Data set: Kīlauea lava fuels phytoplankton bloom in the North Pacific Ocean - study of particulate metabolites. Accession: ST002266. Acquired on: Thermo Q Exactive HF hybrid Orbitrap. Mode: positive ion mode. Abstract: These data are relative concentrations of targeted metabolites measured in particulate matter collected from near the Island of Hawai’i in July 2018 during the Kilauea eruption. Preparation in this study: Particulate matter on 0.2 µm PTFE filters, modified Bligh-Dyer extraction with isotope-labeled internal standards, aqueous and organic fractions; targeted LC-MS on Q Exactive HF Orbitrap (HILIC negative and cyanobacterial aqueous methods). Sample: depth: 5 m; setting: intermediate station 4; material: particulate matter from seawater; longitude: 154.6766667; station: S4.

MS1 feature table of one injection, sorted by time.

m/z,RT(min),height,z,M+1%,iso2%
197.0970,2.39,9.2e4,-,-,-
142.1228,2.40,7.5e4,-,-,-
204.9669,2.41,6.9e4,-,-,-
98.0140,2.41,4.7e4,-,-,-
171.1016,2.42,6.4e4,-,-,-
92.5228,2.43,7.3e4,-,-,-
200.9913,2.45,4.6e4,-,-,-
124.0414,2.45,3.8e5,1,6,6
111.5221,2.45,4.8e4,-,-,-
141.9835,2.46,7.4e4,-,-,-
172.9955,2.46,3.9e4,-,-,-
190.0724,2.46,1.4e5,-,-,-
214.1152,2.47,5.5e4,-,-,-
216.0961,2.47,1.7e5,-,-,-
214.0639,2.47,5.6e4,-,-,-
113.0171,2.47,4.3e4,-,-,-
108.5179,2.48,4.1e4,-,-,-
265.1547,2.48,5.8e4,-,-,-
180.5747,2.48,4.9e4,-,-,-
148.5225,2.49,4.7e4,-,-,-
213.2830,2.51,5.2e4,-,-,-
214.9006,2.51,4.9e4,-,-,-
217.1072,2.51,4.2e4,-,-,-
141.9835,2.51,7.8e4,-,-,-
298.0421,2.52,4.3e4,-,-,-
156.9907,2.53,2.1e5,-,-,-
180.5747,2.55,5.4e4,-,-,-
99.0142,2.55,8.7e4,-,-,-
160.0229,2.55,7.8e4,-,-,-
222.5846,2.55,5.5e4,-,-,-
263.9260,2.56,4.6e4,-,-,-
260.1509,2.57,5.4e4,-,-,-
213.2829,2.57,4.6e4,-,-,-
214.9007,2.57,4.4e4,-,-,-
94.5460,2.58,1.4e5,-,-,-
245.1861,2.58,1.1e5,-,-,-
126.9556,2.58,4.1e4,-,-,-
111.5222,2.59,5.2e4,-,-,-
200.9912,2.60,5.2e4,-,-,-
180.5742,2.60,4.0e4,-,-,-
295.1654,2.61,5.2e4,-,-,-
157.0860,2.61,9.2e4,-,-,-
99.0141,2.61,8.2e4,-,-,-
141.9835,2.61,7.7e4,-,-,-
258.0424,2.62,4.8e4,-,-,-
117.9598,2.63,8.0e4,-,-,-
256.0444,2.63,4.2e4,-,-,-
124.0414,2.63,3.6e5,1,7,-
180.5747,2.64,4.4e4,-,-,-
206.0673,2.64,1.1e5,-,-,-
167.0703,2.64,4.0e4,-,-,-
141.9835,2.66,8.7e4,-,-,-
99.0141,2.67,8.0e4,-,-,-
97.0081,2.67,5.8e4,-,-,-
100.0333,2.67,4.4e4,-,-,-
150.0142,2.68,3.0e5,-,-,-
200.9911,2.68,4.1e4,-,-,-
148.0185,2.69,4.6e5,-,-,-
124.0414,2.70,3.2e5,-,-,-
171.1016,2.71,6.6e4,-,-,-
214.9005,2.73,4.0e4,-,-,-
200.9913,2.74,4.9e4,-,-,-
124.0413,2.74,3.4e5,-,-,-
141.9835,2.75,7.5e4,-,-,-
171.1015,2.76,6.4e4,-,-,-
99.0141,2.77,7.8e4,-,-,-
94.5472,2.78,9.5e4,-,-,-
393.2095,2.79,1.8e5,1,19,-
124.0414,2.79,3.1e5,1,6,-
371.2277,2.79,2.3e5,1,19,-
416.2855,2.79,1.1e5,1,25,-
216.0957,2.80,1.4e5,-,-,-
141.9834,2.80,5.7e4,-,-,-
222.5845,2.82,5.6e4,-,-,-
173.9596,2.84,4.1e4,-,-,-
141.9835,2.84,8.6e4,-,-,-
181.0859,2.84,4.0e4,-,-,-
291.1057,2.86,3.9e4,-,-,-
213.2830,2.87,4.4e4,-,-,-
171.1016,2.87,6.4e4,-,-,-
124.0414,2.88,3.0e5,-,-,-
111.5219,2.88,3.9e4,-,-,-
99.0141,2.89,7.7e4,-,-,-
402.2337,2.91,1.3e5,1,21,-
169.1223,2.91,9.7e4,-,-,-
329.1344,2.91,1.2e5,-,-,-
94.5465,2.91,1.2e5,-,-,-
141.9835,2.91,7.5e4,-,-,-
116.0022,2.92,3.6e5,-,-,-
146.0934,2.92,1.2e5,-,-,-
177.1325,2.92,9.4e4,-,-,-
111.5221,2.93,4.3e4,-,-,-
94.5460,2.94,1.4e5,-,-,-
214.9007,2.94,4.2e4,-,-,-
200.9906,2.95,4.5e4,-,-,-
171.1016,2.96,5.9e4,-,-,-
180.5745,2.96,4.0e4,-,-,-
124.0413,2.97,3.0e5,-,-,-
157.0860,2.98,7.9e4,-,-,-
94.5472,2.98,8.7e4,-,-,-
99.0141,2.98,8.3e4,-,-,-
163.1329,2.99,1.5e5,-,-,-
98.9846,2.99,7.2e4,-,-,-
222.5857,2.99,4.7e4,-,-,-
185.1149,2.99,6.7e4,-,-,-
190.0322,3.00,6.3e4,-,-,-
151.9786,3.00,3.9e4,-,-,-
99.0141,3.01,8.7e4,-,-,-
325.1759,3.01,1.6e5,1,16,-
213.2833,3.04,4.6e4,-,-,-
214.9003,3.04,4.4e4,-,-,-
216.0959,3.06,1.4e5,-,-,-
141.9835,3.06,6.7e4,-,-,-
416.2128,3.06,4.4e4,-,-,-
99.0141,3.06,7.5e4,-,-,-
219.0784,3.06,4.8e4,-,-,-
200.9912,3.06,4.4e4,-,-,-
151.0914,3.07,2.3e5,1,10,-
178.0800,3.07,7.4e4,-,-,-
196.0907,3.08,9.3e5,1,8,-
197.0969,3.08,2.6e5,-,-,-
150.0852,3.09,8.9e5,1,8,-
218.0725,3.09,2.0e5,-,-,-
149.0789,3.09,5.0e4,-,-,-
245.0956,3.09,4.8e4,-,-,-
214.0637,3.11,4.6e4,-,-,-
141.9834,3.13,6.1e4,-,-,-
200.9912,3.14,4.7e4,-,-,-
228.0689,3.15,5.1e5,-,-,-
222.0986,3.15,4.7e4,-,-,-
222.5865,3.16,4.2e4,-,-,-
216.0953,3.17,1.3e5,-,-,-
157.0860,3.17,7.5e4,-,-,-
135.9652,3.18,4.6e4,-,-,-
158.0029,3.20,9.3e5,-,-,-
99.0141,3.20,8.6e4,-,-,-
439.1016,3.20,6.8e4,-,-,-
214.1154,3.20,6.1e4,-,-,-
245.9155,3.20,4.1e4,-,-,-
99.5316,3.21,4.0e5,-,-,-
141.9835,3.21,6.0e4,-,-,-
216.0962,3.23,1.5e5,-,-,-
171.1016,3.23,5.6e4,-,-,-
214.0639,3.24,4.7e4,-,-,-
214.9006,3.25,4.8e4,-,-,-
185.1171,3.25,4.5e4,-,-,-
149.0234,3.26,5.1e5,-,-,-
160.9870,3.27,3.9e4,-,-,-
393.1531,3.28,1.3e5,1,25,-
173.9596,3.29,3.9e4,-,-,-
213.2830,3.30,3.8e4,-,-,-
157.0860,3.31,7.8e4,-,-,-
99.0141,3.31,7.6e4,-,-,-
111.5221,3.33,4.5e4,-,-,-
214.1153,3.34,5.4e4,-,-,-
229.0723,3.36,6.2e4,-,-,-
214.0638,3.37,5.3e4,-,-,-
216.0949,3.40,1.1e5,-,-,-
111.5221,3.40,4.1e4,-,-,-
185.1172,3.41,5.3e4,-,-,-
157.0858,3.42,6.5e4,-,-,-
433.5312,3.43,4.0e4,-,-,-
171.1016,3.44,5.3e4,-,-,-
185.1173,3.45,4.4e4,-,-,-
216.0955,3.46,1.2e5,-,-,-
99.0141,3.47,7.8e4,-,-,-
157.0860,3.47,7.6e4,-,-,-
94.5459,3.49,1.4e5,-,-,-
103.0506,3.49,4.3e4,-,-,-
173.9576,3.49,4.0e4,-,-,-
812.1399,3.49,3.9e4,-,-,-
180.5744,3.49,5.4e4,-,-,-
216.0952,3.50,1.5e5,-,-,-
124.0413,3.51,2.8e5,-,-,-
188.5635,3.51,1.6e5,-,-,-
149.0234,3.53,4.9e5,-,-,-
170.4693,3.53,4.1e4,-,-,-
222.5850,3.54,5.2e4,-,-,-
171.1016,3.54,5.2e4,-,-,-
180.5746,3.55,4.1e4,-,-,-
176.0135,3.56,3.0e5,-,-,-
216.0960,3.56,1.5e5,-,-,-
273.9548,3.56,4.1e4,-,-,-
111.5222,3.57,6.3e4,-,-,-
418.5527,3.57,5.1e4,-,-,-
214.1154,3.57,5.1e4,-,-,-
273.1673,3.58,5.7e4,-,-,-
94.5461,3.59,1.6e5,-,-,-
163.0390,3.59,1.1e5,-,-,-
251.1853,3.59,5.7e4,-,-,-
433.0296,3.61,1.3e5,-,-,-
254.0700,3.61,5.1e4,-,-,-
172.9957,3.61,3.9e4,-,-,-
111.0206,3.61,5.0e5,-,-,-
111.5221,3.61,5.2e4,-,-,-
157.0860,3.62,8.3e4,-,-,-
99.0141,3.62,5.5e4,-,-,-
214.0638,3.62,4.6e4,-,-,-
415.2539,3.64,1.5e5,1,22,-
216.0958,3.64,1.3e5,-,-,-
437.2360,3.64,1.0e5,-,-,-
460.3119,3.64,8.1e4,-,-,-
241.1045,3.68,4.4e4,-,-,-
206.0449,3.69,2.9e5,1,13,-
157.0859,3.71,6.7e4,-,-,-
120.0238,3.72,8.4e5,-,-,-
446.2600,3.72,1.5e5,1,22,-
302.9143,3.72,3.8e4,-,-,-
111.0206,3.72,4.8e5,-,-,-
171.1016,3.72,5.3e4,-,-,-
111.5221,3.73,5.3e4,-,-,-
233.9667,3.74,5.2e4,-,-,-
239.0891,3.75,3.0e5,1,11,-
157.0858,3.75,6.2e4,-,-,-
234.1337,3.75,2.4e5,1,11,-
173.0809,3.75,2.1e5,-,-,-
262.1650,3.75,1.7e5,-,-,-
155.0703,3.75,8.0e4,-,-,-
279.1705,3.76,5.4e4,-,-,-
127.9669,3.76,4.3e4,-,-,-
216.0963,3.77,1.0e5,-,-,-
99.0142,3.77,7.3e4,-,-,-
172.9961,3.78,3.9e4,-,-,-
149.0234,3.80,4.4e5,-,-,-
111.5222,3.81,5.8e4,-,-,-
156.9907,3.82,2.0e5,-,-,-
94.5462,3.82,1.5e5,-,-,-
460.2391,3.83,7.1e4,-,-,-
157.0860,3.84,6.0e4,-,-,-
94.5461,3.85,1.6e5,-,-,-
120.0238,3.87,7.7e5,-,-,-
124.0414,3.88,2.7e5,-,-,-
159.0653,3.89,7.3e4,-,-,-
149.0234,3.89,4.5e5,-,-,-
151.0915,3.89,9.1e4,-,-,-
111.5221,3.89,4.9e4,-,-,-
214.1152,3.89,3.9e4,-,-,-
156.9907,3.90,2.1e5,-,-,-
236.1130,3.90,1.5e5,-,-,-
241.0683,3.90,4.6e4,-,-,-
183.0782,3.90,6.6e4,-,-,-
222.5867,3.90,4.3e4,-,-,-
94.5461,3.91,1.4e5,-,-,-
157.0857,3.91,6.2e4,-,-,-
217.1911,3.92,4.9e4,-,-,-
172.1333,3.92,2.1e5,-,-,-
233.1861,3.93,2.5e5,-,-,-
170.1176,3.94,7.2e5,1,8,-
188.1282,3.94,4.6e5,1,8,-
142.1228,3.94,2.8e5,-,-,-
124.1123,3.94,1.4e5,-,-,-
210.1101,3.94,1.3e5,-,-,-
152.0165,3.94,3.8e4,-,-,-
216.0957,3.94,9.8e4,-,-,-
119.0858,3.94,4.4e4,-,-,-
146.0601,3.95,6.6e4,-,-,-
292.0267,3.95,5.1e4,-,-,-
111.5221,3.96,5.3e4,-,-,-
94.5463,3.96,1.3e5,-,-,-
120.0239,3.97,7.0e5,-,-,-
157.0860,3.97,7.1e4,-,-,-
227.1481,3.98,8.1e4,-,-,-
162.0550,3.99,1.4e5,-,-,-
111.5220,4.00,5.0e4,-,-,-
130.1592,4.00,4.6e4,-,-,-
222.5849,4.01,5.0e4,-,-,-
94.5464,4.02,2.0e5,-,-,-
111.0206,4.03,5.2e5,-,-,-
176.9916,4.03,5.8e4,-,-,-
99.0141,4.04,6.9e4,-,-,-
111.5380,4.04,4.1e4,-,-,-
418.2467,4.04,3.8e4,-,-,-
111.5222,4.04,5.6e4,-,-,-
94.5461,4.05,1.4e5,-,-,-
157.0858,4.05,6.0e4,-,-,-
111.0206,4.06,4.9e5,-,-,-
212.1184,4.08,4.4e4,-,-,-
157.0860,4.10,5.4e4,-,-,-
182.0670,4.14,1.3e5,-,-,-
504.3382,4.14,5.2e4,-,-,-
199.0936,4.14,5.1e4,-,-,-
459.2803,4.15,9.8e4,1,28,-
481.2625,4.15,6.4e4,-,-,-
111.5222,4.15,4.7e4,-,-,-
157.0859,4.15,6.0e4,-,-,-
279.1704,4.16,7.6e4,-,-,-
174.9946,4.18,1.7e5,-,-,-
185.1173,4.19,4.2e4,-,-,-
111.0206,4.20,4.7e5,-,-,-
124.0413,4.21,2.4e5,-,-,-
171.1016,4.22,5.1e4,-,-,-
490.2862,4.23,1.4e5,1,23,-
349.2235,4.24,1.5e5,1,26,-
111.5219,4.24,4.5e4,-,-,-
157.0859,4.24,5.2e4,-,-,-
161.0057,4.25,4.5e4,-,-,-
156.9907,4.26,2.0e5,-,-,-
382.1497,4.26,1.8e5,-,-,-
231.5670,4.26,8.0e4,-,-,-
467.1058,4.26,6.3e4,-,-,-
405.1352,4.26,2.4e5,1,15,-
252.0803,4.26,1.6e5,2,19,-
157.0859,4.27,5.6e4,-,-,-
382.1563,4.27,4.8e4,-,-,-
120.0238,4.28,6.1e5,-,-,-
99.0142,4.28,6.2e4,-,-,-
123.0457,4.28,4.2e4,-,-,-
111.0206,4.29,4.8e5,-,-,-
94.5459,4.29,1.4e5,-,-,-
153.0547,4.30,6.0e4,-,-,-
120.0239,4.30,5.8e5,1,4,-
504.2654,4.30,6.0e4,-,-,-
94.5466,4.32,1.4e5,-,-,-
123.0457,4.32,5.5e4,-,-,-
157.0858,4.32,5.0e4,-,-,-
187.1442,4.32,4.5e4,-,-,-
185.1171,4.33,4.4e4,-,-,-
94.5461,4.34,2.2e5,-,-,-
156.9907,4.34,2.1e5,-,-,-
339.1916,4.34,4.7e4,-,-,-
172.9960,4.34,4.0e4,-,-,-
171.1016,4.34,4.9e4,-,-,-
111.0206,4.35,4.7e5,-,-,-
256.0152,4.36,5.5e4,-,-,-
111.5222,4.36,5.2e4,-,-,-
157.0857,4.36,5.0e4,-,-,-
195.1017,4.36,4.7e4,-,-,-
157.0859,4.39,6.5e4,-,-,-
99.0142,4.39,5.2e4,-,-,-
260.0014,4.41,1.7e5,-,-,-
216.0964,4.41,1.0e5,-,-,-
121.9664,4.42,3.1e5,-,-,-
123.9646,4.43,1.5e5,-,-,-
111.0206,4.43,4.5e5,-,-,-
567.3746,4.45,3.5e5,1,37,8
157.0860,4.45,5.1e4,-,-,-
111.0206,4.45,4.6e5,-,-,-
188.5635,4.45,1.8e5,-,-,-
303.1643,4.45,7.1e4,2,37,-
111.5380,4.45,4.7e4,-,-,-
589.3562,4.45,4.1e4,-,-,-
124.0414,4.46,2.1e5,-,-,-
94.5462,4.46,1.7e5,-,-,-
462.2731,4.46,5.0e4,-,-,-
222.5866,4.46,4.9e4,-,-,-
123.0456,4.47,6.4e4,-,-,-
228.0144,4.48,4.5e4,-,-,-
226.0165,4.48,4.0e4,-,-,-
157.0860,4.49,5.6e4,-,-,-
245.0411,4.49,4.9e4,-,-,-
263.1491,4.49,4.3e4,-,-,-
243.0431,4.49,4.3e4,-,-,-
111.0206,4.49,4.7e5,-,-,-
280.1757,4.49,5.2e4,-,-,-
99.0141,4.49,5.0e4,-,-,-
503.3066,4.50,5.9e4,-,-,-
222.5850,4.50,5.1e4,-,-,-
111.5218,4.50,3.9e4,-,-,-
520.3334,4.50,7.0e5,1,23,-
525.2887,4.50,3.9e4,-,-,-
123.0457,4.51,5.4e4,-,-,-
94.5466,4.51,1.4e5,-,-,-
95.0497,4.52,9.1e5,-,-,-
111.5220,4.52,4.1e4,-,-,-
156.9907,4.52,2.1e5,-,-,-
95.0497,4.54,8.9e5,-,-,-
249.1537,4.55,7.7e4,-,-,-
111.0206,4.56,4.8e5,-,-,-
113.1077,4.56,6.2e4,-,-,-
456.1628,4.56,4.3e4,-,-,-
216.0962,4.57,8.4e4,-,-,-
534.3127,4.58,1.5e5,1,26,-
94.5460,4.59,1.6e5,-,-,-
157.0859,4.59,5.5e4,-,-,-
99.0141,4.59,4.5e4,-,-,-
171.1015,4.61,4.4e4,-,-,-
182.1904,4.62,1.0e5,-,-,-
381.1376,4.62,9.2e4,-,-,-
111.5221,4.62,4.9e4,-,-,-
104.0710,4.65,7.7e4,-,-,-
188.5635,4.66,2.1e5,-,-,-
167.5485,4.66,8.7e4,-,-,-
157.0859,4.66,5.2e4,-,-,-
99.0141,4.66,4.5e4,-,-,-
111.5380,4.66,3.9e4,-,-,-
339.0688,4.67,2.4e5,-,-,-
216.0964,4.67,1.3e5,-,-,-
214.0641,4.67,4.6e4,-,-,-
214.1152,4.67,4.2e4,-,-,-
329.0398,4.67,3.9e4,-,-,-
111.0206,4.67,5.0e5,-,-,-
149.0234,4.67,4.7e5,-,-,-
94.5461,4.67,1.8e5,-,-,-
216.0942,4.67,1.0e5,-,-,-
548.2919,4.67,5.6e4,-,-,-
274.0897,4.68,5.1e4,-,-,-
158.0029,4.70,9.5e5,-,-,-
193.1021,4.70,5.5e4,-,-,-
156.9907,4.71,2.3e5,-,-,-
99.0141,4.71,5.4e4,-,-,-
